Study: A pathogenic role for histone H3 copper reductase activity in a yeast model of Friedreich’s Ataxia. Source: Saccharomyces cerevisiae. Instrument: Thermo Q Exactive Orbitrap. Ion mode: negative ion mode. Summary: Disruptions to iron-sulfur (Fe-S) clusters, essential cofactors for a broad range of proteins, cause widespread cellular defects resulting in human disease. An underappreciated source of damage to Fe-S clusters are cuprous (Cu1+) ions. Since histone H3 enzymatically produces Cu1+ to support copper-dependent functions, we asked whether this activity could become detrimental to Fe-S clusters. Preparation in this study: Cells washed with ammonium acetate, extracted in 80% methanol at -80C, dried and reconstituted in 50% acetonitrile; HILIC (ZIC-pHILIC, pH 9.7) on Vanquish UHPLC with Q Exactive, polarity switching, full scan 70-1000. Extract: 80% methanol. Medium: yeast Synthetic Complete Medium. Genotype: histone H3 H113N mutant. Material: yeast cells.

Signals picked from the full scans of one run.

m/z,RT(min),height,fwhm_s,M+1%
255.995,11.01,2.6e5,16,-
345.079,11.01,2.5e5,16,26
405.016,11.01,2.3e5,13,-
126.988,11.01,1.7e5,16,-
252.960,11.01,1.5e5,16,-
168.999,11.01,1.5e5,13,-
90.970,11.01,1.1e5,50,-
240.000,11.01,1.1e5,13,-
547.936,11.01,9.8e4,13,-
258.995,11.01,9.5e4,10,-
246.977,11.01,9.2e4,10,-
467.044,11.01,6.2e4,13,-
74.992,11.01,5.3e4,44,-
182.954,11.01,5.0e4,25,-
199.170,11.01,5.0e4,50,-
154.086,11.01,4.2e4,47,-
158.060,11.01,4.1e4,44,-
144.011,11.01,3.4e4,44,-
130.998,11.01,3.4e4,16,-
312.954,11.01,3.4e4,13,-
143.081,11.01,3.2e4,41,-
172.097,11.01,3.0e4,44,-
83.993,11.01,2.8e4,37,-
183.076,11.01,2.6e4,37,-
167.045,11.01,2.4e4,31,-
191.026,11.06,4.3e5,25,-
191.091,11.06,3.9e5,22,-
294.993,11.06,2.5e5,41,-
187.120,11.06,1.9e5,25,-
363.035,11.06,1.5e5,13,-
213.001,11.06,1.3e5,16,-
310.967,11.06,1.3e5,16,-
191.043,11.06,1.1e5,25,-
108.044,11.06,7.0e4,141,-
293.997,11.06,5.5e4,41,-
148.060,11.06,4.5e4,50,-
155.045,11.06,4.3e4,47,-
126.019,11.06,3.8e4,40,-
127.058,11.06,3.0e4,44,-
203.082,11.06,2.9e4,40,-
99.019,11.06,2.6e4,44,-
88.039,11.11,1.4e6,25,3
407.121,11.11,1.2e5,13,-
128.029,11.11,1.1e5,31,-
310.978,11.11,5.2e4,31,-
103.002,11.11,4.6e4,47,-
167.082,11.11,4.2e4,37,-
178.050,11.11,4.1e4,37,-
192.052,11.11,4.1e4,34,-
290.945,11.11,3.9e4,28,-
144.044,11.11,3.5e4,44,-
159.022,11.11,2.9e4,37,-
135.055,11.11,2.7e4,37,-
151.039,11.11,2.4e4,34,-
114.027,11.11,2.1e4,34,-
101.023,11.17,1.1e6,298,-
354.061,11.17,3.3e5,13,-
301.531,11.17,2.8e5,13,-
168.990,11.17,2.3e5,19,-
159.113,11.17,1.3e5,16,-
118.021,11.17,4.9e4,50,-
372.994,11.17,4.0e4,19,-
128.042,11.17,3.9e4,28,-
197.093,11.17,2.7e4,28,-
358.054,11.22,2.3e5,13,-
360.970,11.22,5.9e4,19,-
646.073,11.22,5.3e4,16,-
145.013,11.22,3.3e4,44,-
101.034,11.22,2.3e4,22,-
235.046,11.27,2.2e5,12,-
128.052,11.27,7.2e4,16,-
402.011,11.27,6.8e4,22,-
260.475,11.27,6.8e4,15,-
154.964,11.27,5.9e4,16,-
244.964,11.27,5.3e4,47,-
99.027,11.27,4.7e4,47,-
182.972,11.27,4.4e4,31,-
292.923,11.27,2.4e4,25,-
97.011,11.27,1.7e4,18,-
481.977,11.32,7.8e5,19,10
251.469,11.32,2.7e5,19,18
264.975,11.32,2.4e5,19,28
503.946,11.32,2.0e5,19,22
272.973,11.32,7.9e4,15,-
118.950,11.32,3.9e4,22,-
196.894,11.32,3.4e4,28,-
405.057,11.32,3.4e4,28,-
354.044,11.32,3.4e4,18,-
546.952,11.32,3.3e4,12,-
179.082,11.32,2.5e4,31,-
187.096,11.32,2.1e4,25,-
368.999,11.37,1.3e5,24,-
348.049,11.37,7.6e4,12,-
94.992,11.37,5.9e4,44,-
136.961,11.37,3.1e4,18,-
740.188,11.37,3.0e4,12,-
136.948,11.37,2.5e4,22,-
110.035,11.37,2.1e4,31,-
249.149,11.37,2.0e4,18,-
299.088,11.42,2.9e4,21,-
